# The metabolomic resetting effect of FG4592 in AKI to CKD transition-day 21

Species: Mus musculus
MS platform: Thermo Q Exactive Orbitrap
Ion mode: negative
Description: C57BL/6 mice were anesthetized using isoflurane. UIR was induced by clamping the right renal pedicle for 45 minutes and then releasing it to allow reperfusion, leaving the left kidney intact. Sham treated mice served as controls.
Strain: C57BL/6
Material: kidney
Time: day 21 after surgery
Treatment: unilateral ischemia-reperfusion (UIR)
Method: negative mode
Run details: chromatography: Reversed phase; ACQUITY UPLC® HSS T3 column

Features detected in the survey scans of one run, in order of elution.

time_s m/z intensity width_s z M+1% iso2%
828 279.197 4.9e5 6 - - -
828 125.034 4.1e5 203 - - -
828 337.206 3.8e5 5 - - -
828 481.333 3.4e5 12 - - -
828 395.257 3.3e5 8 - - -
828 267.233 2.7e5 15 - - -
828 110.023 7.7e4 20 - - -
828 684.427 7.5e4 22 - - -
828 183.076 6.4e4 12 - - -
828 227.129 5.8e4 26 - - -
830 125.928 5.2e5 125 - - -
830 182.074 2.5e5 31 - - -
830 844.573 2.4e5 23 1 59 -
830 816.578 2.4e5 36 1 60 -
830 123.007 9.8e4 28 - - -
830 529.316 7.6e4 15 - - -
830 191.056 5.6e4 11 - - -
830 94.509 5.1e4 22 - - -
831 312.255 4.7e5 8 - - -
831 249.150 3.3e5 9 - - -
831 562.316 2.8e5 9 1 29 -
831 293.213 2.4e5 8 - - -
831 862.600 2.1e5 32 - - -
831 375.186 1.4e5 19 - - -
831 115.058 1.2e5 15 - - -
831 148.060 1.1e5 22 - - -
831 404.130 9.1e4 11 - - -
831 349.242 8.1e4 23 - - -
831 270.216 7.3e4 11 - - -
833 271.228 8.2e5 12 1 14 -
833 624.226 7.2e5 6 1 32 -
833 165.934 5.7e5 20 - - -
833 142.923 4.2e5 11 - - -
833 546.283 2.4e5 6 - - -
833 437.268 2.4e5 8 - - -
833 140.985 2.3e5 31 - - -
833 339.233 2.1e5 28 - - -
833 351.255 2.0e5 8 - - -
833 431.193 1.5e5 20 - - -
833 139.014 1.5e5 23 - - -
833 233.155 1.4e5 17 - - -
833 162.019 1.2e5 15 - - -
833 110.035 1.0e5 6 - - -
833 178.025 1.0e5 22 - - -
833 488.316 9.8e4 9 - - -
834 106.003 3.1e5 33 - - -
834 112.022 2.2e5 32 - - -
834 394.264 1.7e5 9 - - -
834 403.307 1.7e5 14 - - -
834 434.265 1.5e5 20 - - -
834 745.553 1.4e5 23 - - -
834 486.149 1.4e5 46 - - -
834 135.019 1.3e5 29 - - -
834 164.009 1.3e5 22 - - -
834 870.587 1.0e5 15 - - -
834 150.000 9.9e4 18 - - -
834 253.218 9.0e4 19 - - -
834 126.928 8.0e4 22 - - -
834 111.007 7.8e4 20 - - -
834 257.070 7.7e4 12 - - -
834 104.042 6.6e4 11 - - -
836 837.587 7.9e5 35 1 34 8
836 327.113 4.1e5 28 1 22 -
836 800.547 2.9e5 26 1 48 -
836 358.243 2.9e5 5 - - -
836 131.089 2.8e5 140 - - -
836 830.593 2.5e5 28 - - -
836 92.673 2.0e5 6 - - -
836 297.120 1.6e5 23 - - -
836 853.579 1.6e5 26 - - -
836 151.050 1.1e5 15 - - -
836 166.050 1.0e5 33 - - -
836 237.062 8.2e4 14 - - -
836 190.014 7.3e4 28 - - -
836 784.508 7.0e4 9 - - -
836 216.013 7.0e4 22 - - -
836 519.067 6.7e4 15 - - -
836 695.467 6.6e4 11 - - -
836 760.493 6.0e4 14 - - -
837 121.998 7.2e5 83 - - -
837 828.578 5.1e5 55 - - -
837 323.223 4.4e5 6 - - -
837 391.253 3.5e5 31 - - -
837 379.281 3.0e5 26 - - -
837 449.313 2.7e5 25 1 35 -
837 151.014 2.3e5 9 - - -
837 200.029 1.8e5 43 - - -
837 580.236 1.7e5 6 - - -
837 456.254 1.7e5 28 - - -
837 820.574 1.6e5 26 1 44 -
837 133.998 1.5e5 25 - - -
837 561.224 1.4e5 18 - - -
837 140.034 1.4e5 15 - - -
837 102.055 1.3e5 58 - - -
837 125.023 1.2e5 14 - - -
837 297.244 1.2e5 9 - - -
837 171.102 9.4e4 29 - - -
837 586.328 9.2e4 12 - - -
837 562.225 9.2e4 11 - - -
837 165.055 8.8e4 11 - - -
